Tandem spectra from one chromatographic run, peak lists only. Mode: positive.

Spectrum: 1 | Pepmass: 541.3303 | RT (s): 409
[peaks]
86.0978 -> I=5, 104.1073 -> I=56, 146.9822 -> I=18, 162.9482 -> I=3, 184.0722 -> I=4,
339.2896 -> I=18, 340.2924 -> I=3, 485.2632 -> I=100, 486.2662 -> I=18, 504.3461 -> I=5

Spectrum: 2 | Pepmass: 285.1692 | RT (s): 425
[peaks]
72.9380 -> I=6, 107.0610 -> I=8, 118.9986 -> I=9, 121.0140 -> I=100, 122.0139 -> I=16,
137.0081 -> I=40, 153.0037 -> I=7, 203.0973 -> I=8, 213.1124 -> I=8, 268.0990 -> I=7

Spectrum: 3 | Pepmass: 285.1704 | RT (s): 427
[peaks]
119.0015 -> I=8, 121.0135 -> I=100, 122.0142 -> I=14, 137.0098 -> I=19, 138.0082 -> I=16,
146.1174 -> I=7, 153.0486 -> I=10, 188.0730 -> I=8, 203.1167 -> I=7, 268.0974 -> I=25

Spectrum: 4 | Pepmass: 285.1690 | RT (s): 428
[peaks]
119.0009 -> I=14, 121.0140 -> I=100, 122.0156 -> I=19, 137.0079 -> I=51, 153.0042 -> I=12,
175.0139 -> I=10, 186.0555 -> I=11, 203.0941 -> I=13, 244.1684 -> I=9, 268.0954 -> I=12

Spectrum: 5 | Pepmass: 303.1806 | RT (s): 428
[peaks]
89.0619 -> I=5, 104.9830 -> I=5, 121.0132 -> I=100, 122.0138 -> I=10, 123.0106 -> I=8,
137.0081 -> I=22, 153.0044 -> I=6, 203.0906 -> I=25, 219.0841 -> I=5, 285.1690 -> I=7

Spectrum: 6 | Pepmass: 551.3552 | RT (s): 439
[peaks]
120.1332 -> I=6, 123.0461 -> I=5, 125.1400 -> I=5, 184.0735 -> I=10, 199.0978 -> I=4,
221.1093 -> I=4, 268.9184 -> I=4, 335.2294 -> I=4, 531.0447 -> I=4, 551.3558 -> I=100

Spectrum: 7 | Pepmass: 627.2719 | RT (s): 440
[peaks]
209.0835 -> I=12, 238.0865 -> I=13, 242.1165 -> I=16, 268.0967 -> I=100, 314.1403 -> I=18,
535.1878 -> I=43, 536.1890 -> I=24, 581.2277 -> I=60, 582.2328 -> I=21, 627.2752 -> I=16

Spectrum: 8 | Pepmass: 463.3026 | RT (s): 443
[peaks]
163.9782 -> I=6, 176.1114 -> I=7, 176.8852 -> I=11, 185.1327 -> I=8, 186.0912 -> I=6,
232.0593 -> I=7, 276.0992 -> I=6, 337.2561 -> I=10, 412.2879 -> I=8, 463.3035 -> I=100

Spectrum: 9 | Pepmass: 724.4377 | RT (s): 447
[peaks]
184.0725 -> I=100, 185.0755 -> I=7, 186.0801 -> I=3, 222.0887 -> I=10, 281.1026 -> I=2,
282.1101 -> I=5, 341.1252 -> I=11, 354.1334 -> I=3, 425.2155 -> I=3, 566.3121 -> I=4

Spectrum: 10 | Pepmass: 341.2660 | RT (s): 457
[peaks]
94.0731 -> I=7, 119.0914 -> I=10, 123.1196 -> I=6, 154.9964 -> I=7, 173.0912 -> I=12,
210.0880 -> I=7, 214.1303 -> I=6, 310.3130 -> I=6, 325.1056 -> I=8, 341.2658 -> I=100

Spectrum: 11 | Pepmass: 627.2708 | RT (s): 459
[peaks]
211.0994 -> I=55, 268.0974 -> I=19, 270.1129 -> I=32, 312.1226 -> I=100, 313.1270 -> I=34,
314.1361 -> I=28, 316.1526 -> I=15, 581.2318 -> I=51, 582.2326 -> I=38, 627.2766 -> I=40

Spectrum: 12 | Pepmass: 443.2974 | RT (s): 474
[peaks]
109.0261 -> I=5, 150.0908 -> I=6, 185.1131 -> I=5, 232.0615 -> I=8, 279.1158 -> I=5,
311.2953 -> I=7, 320.0587 -> I=5, 382.0794 -> I=6, 424.3174 -> I=7, 443.3000 -> I=100

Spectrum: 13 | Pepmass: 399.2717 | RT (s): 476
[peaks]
80.9473 -> I=5, 93.0719 -> I=3, 122.0684 -> I=4, 123.0426 -> I=4, 174.0761 -> I=4,
175.1077 -> I=3, 202.0683 -> I=3, 210.0792 -> I=4, 283.2632 -> I=10, 399.2728 -> I=100

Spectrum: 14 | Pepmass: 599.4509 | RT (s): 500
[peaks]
109.0342 -> I=7, 184.0755 -> I=6, 221.0820 -> I=7, 232.0585 -> I=6, 313.2789 -> I=5,
335.1110 -> I=5, 358.2447 -> I=5, 457.1552 -> I=5, 519.2606 -> I=11, 599.4494 -> I=100

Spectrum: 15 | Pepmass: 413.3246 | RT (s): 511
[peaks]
109.1002 -> I=5, 115.0750 -> I=5, 137.0556 -> I=5, 214.0037 -> I=5, 255.1179 -> I=6,
262.0900 -> I=5, 339.2885 -> I=5, 371.1643 -> I=6, 397.3042 -> I=5, 413.3230 -> I=100

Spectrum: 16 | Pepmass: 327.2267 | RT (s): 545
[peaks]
95.0479 -> I=25, 98.0583 -> I=30, 98.9856 -> I=98, 149.0298 -> I=30, 152.0839 -> I=31,
186.2231 -> I=99, 187.2281 -> I=62, 221.1138 -> I=31, 268.2603 -> I=53, 327.2303 -> I=100

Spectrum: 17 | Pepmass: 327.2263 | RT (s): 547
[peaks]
98.9845 -> I=73, 148.0343 -> I=18, 175.0177 -> I=22, 176.0172 -> I=23, 185.1680 -> I=27,
186.2209 -> I=62, 187.2227 -> I=18, 284.2951 -> I=59, 285.2993 -> I=18, 327.2275 -> I=100

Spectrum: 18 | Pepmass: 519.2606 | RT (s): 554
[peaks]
74.0633 -> I=3, 184.0725 -> I=5, 232.0606 -> I=5, 237.1132 -> I=4, 245.1380 -> I=3,
313.2728 -> I=6, 363.1934 -> I=3, 437.2543 -> I=3, 517.3787 -> I=4, 519.2605 -> I=100

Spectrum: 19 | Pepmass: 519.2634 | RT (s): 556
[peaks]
159.0646 -> I=3, 194.0560 -> I=3, 210.0794 -> I=2, 254.0427 -> I=2, 305.1589 -> I=2,
307.1065 -> I=3, 315.1901 -> I=2, 420.2430 -> I=3, 517.4522 -> I=3, 519.2606 -> I=100

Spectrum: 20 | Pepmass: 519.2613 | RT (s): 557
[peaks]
157.0841 -> I=3, 159.0648 -> I=4, 184.0753 -> I=4, 210.0798 -> I=3, 247.2444 -> I=3,
254.1159 -> I=4, 364.1771 -> I=4, 365.1819 -> I=4, 463.3011 -> I=8, 519.2599 -> I=100

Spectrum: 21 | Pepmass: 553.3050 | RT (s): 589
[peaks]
236.1288 -> I=8, 264.2687 -> I=7, 307.1092 -> I=11, 363.1681 -> I=16, 391.2835 -> I=7,
419.2365 -> I=8, 550.6246 -> I=10, 551.3923 -> I=13, 551.6316 -> I=45, 553.3043 -> I=100

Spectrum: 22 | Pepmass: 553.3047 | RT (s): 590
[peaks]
264.2678 -> I=13, 299.3503 -> I=7, 307.1071 -> I=10, 363.1738 -> I=22, 364.1752 -> I=9,
391.2824 -> I=7, 419.2342 -> I=9, 551.3862 -> I=8, 551.6315 -> I=46, 553.3049 -> I=100

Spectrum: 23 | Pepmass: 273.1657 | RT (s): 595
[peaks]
101.0600 -> I=8, 104.9892 -> I=6, 149.0740 -> I=7, 171.0608 -> I=7, 175.0607 -> I=7,
187.0611 -> I=6, 200.0699 -> I=6, 215.1257 -> I=12, 232.0595 -> I=29, 273.1653 -> I=100

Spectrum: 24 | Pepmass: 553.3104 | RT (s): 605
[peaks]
251.0467 -> I=17, 307.1086 -> I=38, 363.1708 -> I=100, 364.1758 -> I=27, 419.2363 -> I=30,
420.2392 -> I=13, 475.2970 -> I=16, 550.6332 -> I=8, 551.3537 -> I=7, 551.6292 -> I=36

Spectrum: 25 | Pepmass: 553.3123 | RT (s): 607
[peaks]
251.0478 -> I=23, 307.1088 -> I=48, 363.1716 -> I=100, 364.1745 -> I=21, 419.2335 -> I=38,
420.2430 -> I=11, 475.3021 -> I=8, 476.3032 -> I=5, 550.6320 -> I=10, 551.6343 -> I=39

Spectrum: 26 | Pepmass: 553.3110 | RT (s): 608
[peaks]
251.0461 -> I=19, 307.1093 -> I=35, 308.1111 -> I=5, 363.1714 -> I=100, 364.1732 -> I=21,
419.2345 -> I=35, 420.2403 -> I=7, 475.2959 -> I=8, 550.6252 -> I=6, 551.6304 -> I=32

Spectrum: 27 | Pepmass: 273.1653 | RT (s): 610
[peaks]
132.0919 -> I=6, 136.1263 -> I=9, 137.0593 -> I=6, 153.1285 -> I=8, 160.1185 -> I=5,
175.0591 -> I=6, 176.0422 -> I=5, 187.0546 -> I=5, 232.0605 -> I=15, 273.1675 -> I=100

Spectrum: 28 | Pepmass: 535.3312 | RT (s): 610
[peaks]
251.0460 -> I=17, 282.2785 -> I=8, 307.1090 -> I=49, 363.1706 -> I=100, 364.1749 -> I=20,
419.2337 -> I=43, 420.2397 -> I=11, 475.2965 -> I=11, 497.2783 -> I=53, 498.2821 -> I=13

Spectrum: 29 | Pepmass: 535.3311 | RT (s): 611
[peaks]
251.0459 -> I=25, 307.1090 -> I=51, 308.1126 -> I=11, 363.1716 -> I=100, 364.1751 -> I=33,
419.2344 -> I=34, 420.2369 -> I=15, 441.2159 -> I=9, 497.2792 -> I=66, 498.2827 -> I=11

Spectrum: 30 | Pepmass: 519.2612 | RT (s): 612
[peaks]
250.1432 -> I=16, 252.0456 -> I=6, 296.1585 -> I=4, 307.1123 -> I=6, 308.1136 -> I=8,
363.1721 -> I=21, 364.1750 -> I=17, 420.2438 -> I=5, 517.3775 -> I=4, 519.2617 -> I=100

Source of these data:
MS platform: impact
Preparation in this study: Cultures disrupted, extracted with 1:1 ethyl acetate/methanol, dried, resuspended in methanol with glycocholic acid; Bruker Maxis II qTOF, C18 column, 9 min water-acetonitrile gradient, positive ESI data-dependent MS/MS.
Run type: medium control
Time: 72 h
Setting: static 24-well plate, 37 C
Medium: SCFM2 artificial sputum medium
Study: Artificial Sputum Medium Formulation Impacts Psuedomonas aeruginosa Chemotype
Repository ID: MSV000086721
